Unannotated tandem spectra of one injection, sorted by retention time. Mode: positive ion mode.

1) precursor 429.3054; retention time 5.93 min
105.033|56 138.086|100 141.093|49 196.089|49 230.111|58 299.156|51 315.186|53 365.135|91 398.331|56 427.102|67

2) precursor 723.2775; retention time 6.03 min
163.074|17 227.129|9 359.090|12 365.144|12 379.153|10 381.111|100 382.112|26 383.107|17 413.302|11 619.929|9

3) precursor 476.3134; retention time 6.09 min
107.048|7 135.080|14 136.082|8 173.096|14 191.106|100 192.111|15 235.129|5 309.204|20 310.208|5 323.165|14

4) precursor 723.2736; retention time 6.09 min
189.114|5 198.031|5 266.133|5 361.697|5 367.136|4 381.109|100 382.114|35 383.113|17 383.316|5 689.736|5

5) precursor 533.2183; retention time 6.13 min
105.034|18 163.074|12 285.102|14 301.109|10 362.127|100 381.100|10 399.111|18 503.138|25 504.150|12 531.329|12

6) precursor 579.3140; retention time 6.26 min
164.119|7 260.866|6 301.141|100 302.148|21 319.152|8 337.213|7 405.974|6 543.293|6 577.334|11 579.306|10

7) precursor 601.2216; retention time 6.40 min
156.092|100 223.961|96 238.022|92 247.945|84 307.149|96 310.156|88 423.374|88 513.797|88 594.926|88 599.181|100

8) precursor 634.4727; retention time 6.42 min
117.072|25 119.085|25 133.087|43 159.120|25 177.112|37 200.898|26 235.093|26 265.166|26 291.228|49 617.425|100

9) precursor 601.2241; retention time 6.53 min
105.031|58 141.116|49 161.094|45 177.106|44 365.134|100 396.805|45 397.264|47 505.801|45 516.255|45 565.518|42

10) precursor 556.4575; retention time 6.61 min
117.087|13 133.086|18 169.198|13 247.175|16 257.245|12 283.108|13 371.227|40 539.414|100 540.416|30 549.881|21

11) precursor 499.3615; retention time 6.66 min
124.083|24 168.083|27 176.971|24 246.185|26 259.247|26 283.179|28 310.172|100 393.702|26 497.316|66 497.818|27

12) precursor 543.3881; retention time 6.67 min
189.114|62 203.139|62 236.161|67 240.106|67 245.138|100 311.191|97 311.303|92 323.178|62 505.086|62 541.851|64

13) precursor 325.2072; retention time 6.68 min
95.083|17 119.092|19 158.025|17 161.097|17 181.158|17 217.032|19 269.126|17 285.278|100 303.286|23 307.256|17

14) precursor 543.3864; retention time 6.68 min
109.098|43 283.267|43 296.191|58 354.199|83 360.704|53 425.249|43 487.192|57 507.502|100 508.492|43 541.848|49

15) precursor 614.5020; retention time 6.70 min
133.083|22 155.083|21 179.130|22 238.169|20 267.965|22 325.195|40 415.254|75 522.776|24 597.455|100 598.460|40

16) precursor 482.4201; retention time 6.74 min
133.085|20 177.114|14 221.136|11 243.156|9 283.174|100 284.177|21 285.179|10 345.233|10 465.379|96 466.387|28

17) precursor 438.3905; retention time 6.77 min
133.086|29 177.114|13 183.210|10 195.122|7 239.148|94 240.151|22 271.263|7 421.351|100 422.354|12 423.355|7

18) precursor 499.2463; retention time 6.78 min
105.033|34 111.043|4 123.042|7 177.090|100 178.094|21 193.116|4 209.116|5 377.195|21 378.198|6 479.362|5

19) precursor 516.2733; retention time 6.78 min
105.035|17 123.047|4 141.024|3 177.091|100 178.092|11 199.118|3 295.150|3 377.195|18 378.195|3 499.243|4

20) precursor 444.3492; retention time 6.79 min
145.103|83 214.163|83 251.867|83 313.206|100 318.960|91 343.013|87 354.198|83 382.310|91 412.361|87 442.782|96

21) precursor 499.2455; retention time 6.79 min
105.034|17 123.045|5 177.091|100 178.094|22 183.012|4 311.295|5 321.165|5 377.198|28 378.203|5 497.343|6

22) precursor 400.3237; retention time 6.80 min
101.949|100 199.076|81 221.220|89 250.258|78 397.336|70

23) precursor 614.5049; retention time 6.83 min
89.061|11 133.083|36 177.112|20 221.132|12 265.160|13 315.290|12 415.246|17 597.458|100 597.532|12 598.459|31

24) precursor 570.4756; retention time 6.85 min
133.085|18 177.113|36 221.139|17 265.161|25 271.265|17 315.287|22 371.227|53 528.990|12 553.430|100 554.436|26

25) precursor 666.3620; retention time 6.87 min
107.048|46 135.079|100 145.063|46 173.095|40 209.115|67 419.229|61 493.257|90 663.459|36 664.276|41 664.473|39

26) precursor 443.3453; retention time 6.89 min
133.088|73 139.111|77 165.131|100 178.121|77 209.136|77 262.912|73 393.182|77 441.297|73

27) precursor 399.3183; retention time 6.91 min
221.120|100 263.083|87 289.943|83 303.075|87 315.147|83 354.968|87

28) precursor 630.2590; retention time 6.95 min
162.095|40 171.039|42 238.059|54 261.110|100 317.177|48 320.186|44 356.265|44 409.117|42 443.342|58 606.244|42

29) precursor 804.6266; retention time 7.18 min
99.055|87 177.112|77 184.071|100 212.134|83 269.726|80 353.266|83 525.813|77 605.378|80 673.402|87 787.579|77

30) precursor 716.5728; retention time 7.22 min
265.162|47 282.126|43 328.100|49 479.264|43 491.934|45 615.960|57 661.440|49 675.385|53 699.519|100 700.538|73

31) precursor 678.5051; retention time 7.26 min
107.971|59 116.106|59 133.109|65 145.103|62 265.125|65 329.210|68 358.242|57 365.134|100 403.291|59 437.455|73

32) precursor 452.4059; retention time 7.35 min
133.086|24 177.113|23 221.136|13 239.147|38 241.251|15 285.276|19 391.336|11 435.369|100 436.372|46 437.364|16

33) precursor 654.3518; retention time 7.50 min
337.025|39 338.026|12 393.090|14 394.093|11 452.790|11 473.843|11 525.181|14 637.305|100 638.304|49 639.311|14

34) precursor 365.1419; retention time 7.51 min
244.094|79 270.850|100

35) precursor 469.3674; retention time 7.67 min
111.076|62 157.088|100 161.135|65 177.111|59 203.176|62 207.137|68 229.246|62 285.694|81 436.080|65 466.381|59

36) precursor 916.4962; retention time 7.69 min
177.088|28 250.915|27 319.936|56 321.929|32 410.981|29 433.947|39 565.965|83 675.985|29 677.974|69 789.988|100

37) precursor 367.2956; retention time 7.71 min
98.021|7 147.119|6 216.029|7 285.821|7 310.899|6 351.292|6 365.135|100 365.280|12

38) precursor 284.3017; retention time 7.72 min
97.063|35 111.082|33 112.121|38 149.134|100 163.147|36 173.154|38 181.159|35 216.892|35 249.152|35 266.257|38

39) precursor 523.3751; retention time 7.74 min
133.083|17 221.140|21 246.139|23 267.119|19 285.279|19 394.180|20 472.252|18 520.873|20 521.206|58 521.344|100

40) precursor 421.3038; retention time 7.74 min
141.114|83 143.000|76 145.023|65 195.121|79 227.048|72 336.174|86 357.204|86 377.325|100 398.248|79 419.297|86

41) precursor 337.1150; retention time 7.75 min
144.034|83 189.007|92 209.211|92 251.959|100 293.018|79

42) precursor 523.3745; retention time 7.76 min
133.087|32 156.090|32 195.127|32 283.179|60 309.278|67 337.739|32 429.298|33 479.395|67 521.208|100 521.337|41

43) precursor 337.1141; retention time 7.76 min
119.950|79 127.964|79 162.904|83 203.011|83 251.136|88 321.216|100

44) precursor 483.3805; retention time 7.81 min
91.055|32 171.099|49 227.133|100 228.143|33 239.147|37 239.235|35 435.367|54 436.365|41 467.376|41 481.353|35

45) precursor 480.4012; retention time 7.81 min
125.094|24 180.092|24 227.128|29 258.998|22 267.138|23 297.086|23 299.971|22 435.372|100 437.372|23 463.362|26

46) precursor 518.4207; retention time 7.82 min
117.071|7 227.126|73 228.131|10 245.136|57 313.271|26 314.274|13 481.357|18 483.368|100 484.371|42 485.374|11

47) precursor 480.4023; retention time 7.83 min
133.086|30 171.100|36 189.110|26 227.122|32 231.195|19 239.146|40 239.232|28 263.157|19 267.146|17 435.368|100

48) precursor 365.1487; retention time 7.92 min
141.996|43 149.025|100 314.181|41 347.246|36 347.328|41

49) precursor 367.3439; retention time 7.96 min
103.056|5 145.103|6 149.944|6 157.100|5 173.131|5 185.127|5 247.241|5 260.240|5 325.039|6 365.136|100

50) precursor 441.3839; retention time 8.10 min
105.073|62 107.969|88 119.083|100 122.113|55 133.102|55 142.108|52 161.094|52 167.102|52 184.889|57 421.351|62

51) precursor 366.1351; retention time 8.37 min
215.862|17 229.900|15 243.104|10 366.136|100

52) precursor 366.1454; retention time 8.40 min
131.080|76 142.169|100 221.066|76 240.183|96 259.244|76 283.249|76 320.848|96 347.212|88

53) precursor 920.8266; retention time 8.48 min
247.928|22 321.928|33 565.960|28 601.518|23 603.533|45 604.542|27 675.976|33 677.978|48 678.982|22 789.993|100

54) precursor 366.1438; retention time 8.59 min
116.971|91 243.103|91 243.824|83 270.141|96 297.065|100 320.290|83

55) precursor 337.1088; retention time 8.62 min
136.119|6 184.890|5 191.176|5 279.192|6 337.104|100

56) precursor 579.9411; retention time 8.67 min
117.089|16 173.155|24 231.191|15 243.176|14 269.718|16 568.929|56 569.433|38 571.910|14 577.442|43 577.945|100

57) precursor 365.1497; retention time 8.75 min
107.068|67 129.994|77 143.081|73 161.135|77 168.088|83 184.880|60 195.124|63 226.950|70 363.178|100 363.306|73

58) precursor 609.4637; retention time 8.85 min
115.075|20 115.110|22 231.195|34 269.716|18 423.366|22 597.958|45 598.455|28 606.467|91 606.972|100 607.475|44

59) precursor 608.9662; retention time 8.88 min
115.109|12 117.091|12 173.155|21 289.240|15 597.951|18 598.450|29 598.956|16 599.459|10 606.470|65 606.969|100

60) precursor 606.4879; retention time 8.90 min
115.111|41 173.154|55 233.175|38 269.719|36 327.770|37 597.951|100 598.459|49 598.946|45 600.937|43 601.439|35

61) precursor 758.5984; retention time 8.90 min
115.112|96 117.091|100 173.154|76 186.127|49 231.197|59 232.200|47 365.139|50 752.895|59 755.218|47 756.575|64

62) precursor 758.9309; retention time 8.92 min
115.111|43 117.090|48 173.154|100 175.131|66 231.193|52 233.175|65 234.178|45 289.235|47 755.888|53 756.573|49

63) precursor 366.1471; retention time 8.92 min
129.986|72 151.095|75 182.091|63 243.099|100 287.936|63 347.298|66

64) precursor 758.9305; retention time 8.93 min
115.112|75 117.090|49 173.154|100 233.174|67 283.266|67 752.904|58 754.536|56 754.877|76 755.563|49 756.585|75

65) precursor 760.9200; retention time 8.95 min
115.112|36 231.195|19 233.174|21 365.139|16 429.280|17 465.344|16 754.898|20 758.570|63 758.910|100 759.245|38

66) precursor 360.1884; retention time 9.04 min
105.032|21 106.038|10 107.963|4 163.074|100 164.077|17 192.939|5 291.150|5 313.252|4

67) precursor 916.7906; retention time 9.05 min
175.132|42 251.183|42 451.943|37 471.048|41 545.962|38 563.962|56 565.967|40 603.521|68 677.979|83 789.978|100

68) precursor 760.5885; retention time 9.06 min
117.091|24 173.155|31 231.200|20 283.263|10 752.896|30 753.237|11 753.572|10 754.561|17 758.572|63 758.907|100

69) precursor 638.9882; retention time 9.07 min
117.093|20 173.154|18 626.980|16 627.474|22 629.954|15 635.493|100 635.994|63 636.492|51 636.946|20 637.000|36

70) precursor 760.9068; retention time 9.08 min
115.111|16 173.152|37 175.132|15 233.175|17 283.260|13 524.369|11 752.914|13 758.574|71 758.904|100 759.246|35

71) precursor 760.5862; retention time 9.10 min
115.112|22 117.091|15 173.153|15 175.135|12 231.193|11 233.171|21 313.196|12 754.894|11 758.574|100 758.907|90

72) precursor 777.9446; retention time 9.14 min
115.075|63 115.113|94 117.088|54 173.151|76 233.174|59 256.231|48 594.184|50 774.566|76 774.898|100 775.093|54

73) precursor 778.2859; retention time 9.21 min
115.110|67 117.089|51 173.157|100 175.133|96 337.098|53 711.455|55 774.565|56 774.686|62 774.897|73 775.744|53

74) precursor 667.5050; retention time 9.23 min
117.089|13 173.152|29 231.196|18 278.289|14 283.261|17 657.477|13 664.509|68 664.656|16 665.012|100 665.515|58

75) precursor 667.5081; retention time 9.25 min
115.110|13 166.130|7 173.153|24 175.129|11 485.343|8 655.989|9 658.963|10 664.509|100 665.012|88 665.509|50

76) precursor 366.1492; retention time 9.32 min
133.084|100 141.114|85 151.105|81 214.183|77 253.888|77 362.257|81

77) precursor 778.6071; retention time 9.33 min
115.111|64 117.090|67 173.152|100 175.127|52 233.174|42 505.337|37 772.234|41 774.260|34 775.691|33 776.703|37

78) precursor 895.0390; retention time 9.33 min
115.074|79 117.092|78 157.121|49 175.131|72 215.145|43 233.171|100 577.518|69 578.529|36 737.498|40 857.758|44

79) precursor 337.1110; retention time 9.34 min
107.965|100 335.106|90

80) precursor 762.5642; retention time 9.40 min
115.112|21 173.152|10 758.567|17 758.912|32 759.246|46 759.579|14 760.228|50 760.559|100 760.897|36 762.554|14

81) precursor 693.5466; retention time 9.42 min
117.092|61 173.153|55 175.133|47 554.871|59 687.248|55 689.007|49 691.261|100 691.503|78 691.754|76 692.022|76

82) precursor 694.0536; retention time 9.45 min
115.112|100 117.089|48 173.152|41 685.008|41 685.508|57 687.511|52 690.511|36 691.508|46 692.013|36 692.501|45

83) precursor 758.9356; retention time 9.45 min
115.112|88 117.091|71 173.151|100 175.135|56 231.194|64 233.174|50 291.212|36 347.276|45 753.238|39 756.078|37

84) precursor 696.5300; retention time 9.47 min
115.110|15 233.175|12 251.195|10 289.234|9 685.515|17 686.023|10 693.532|94 694.032|100 694.529|29 695.030|19

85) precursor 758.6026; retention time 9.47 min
115.113|67 117.090|60 173.152|100 231.194|59 233.175|69 752.893|32 753.237|75 754.876|32 755.544|31 757.092|27

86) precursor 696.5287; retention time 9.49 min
173.154|8 174.159|7 231.193|10 269.713|7 685.520|11 686.013|7 693.239|8 693.530|100 694.035|90 694.532|45

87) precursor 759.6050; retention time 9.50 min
115.111|70 117.090|53 118.094|33 173.152|100 175.133|47 214.149|31 231.195|31 752.889|32 753.232|41 753.894|33

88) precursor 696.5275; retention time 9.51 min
115.111|15 117.092|11 173.152|31 233.170|12 685.019|9 685.519|10 686.034|10 693.532|100 694.033|72 694.531|67

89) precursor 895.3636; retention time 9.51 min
108.085|68 115.074|69 117.090|100 186.121|51 233.174|85 291.217|56 349.258|66 505.333|67 621.416|61 737.511|78

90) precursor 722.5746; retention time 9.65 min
115.111|33 117.091|34 173.153|56 175.134|28 233.172|31 371.241|27 714.873|37 719.884|48 720.214|63 720.548|100

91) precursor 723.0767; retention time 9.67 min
173.154|45 705.503|23 714.533|29 714.856|23 719.871|86 720.212|76 720.550|100 720.776|23 721.319|85 721.539|63

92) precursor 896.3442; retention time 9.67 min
108.085|50 115.076|50 117.090|66 173.150|30 175.133|65 233.172|56 621.419|29 737.517|44 889.328|32 894.665|100

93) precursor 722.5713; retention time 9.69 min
115.113|100 117.089|60 173.153|84 706.499|38 714.538|37 715.033|56 719.881|91 720.215|96 720.551|92 720.878|70

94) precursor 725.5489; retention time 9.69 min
115.110|15 117.091|10 173.155|14 706.713|11 722.199|15 722.551|79 723.054|100 723.199|11 723.333|11 723.559|37

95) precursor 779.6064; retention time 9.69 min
115.109|19 173.151|22 175.132|19 231.195|28 233.169|25 291.220|12 311.224|18 372.247|12 776.560|13 777.923|100

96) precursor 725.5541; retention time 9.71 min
117.090|15 173.153|14 231.193|9 707.706|9 714.536|13 722.196|13 722.550|74 723.053|100 723.188|14 723.557|67

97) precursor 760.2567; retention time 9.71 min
115.112|25 117.090|32 173.152|65 175.133|19 233.173|39 503.360|20 752.899|24 753.901|31 754.885|29 758.575|100

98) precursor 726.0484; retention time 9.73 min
117.092|16 173.152|19 374.353|12 722.191|23 722.306|12 722.549|58 723.053|100 723.554|48 723.861|12 724.051|31

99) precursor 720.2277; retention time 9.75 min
115.112|89 117.091|66 173.153|100 174.155|52 231.195|52 283.263|95 705.506|60 714.542|76 717.525|85 718.658|73

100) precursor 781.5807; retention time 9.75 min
115.109|25 173.149|29 175.132|24 777.926|48 778.255|98 778.590|43 778.928|58 779.270|31 779.571|86 779.912|100

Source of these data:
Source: Homo sapiens
Mass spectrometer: maXis
Material: skin swab
Dataset: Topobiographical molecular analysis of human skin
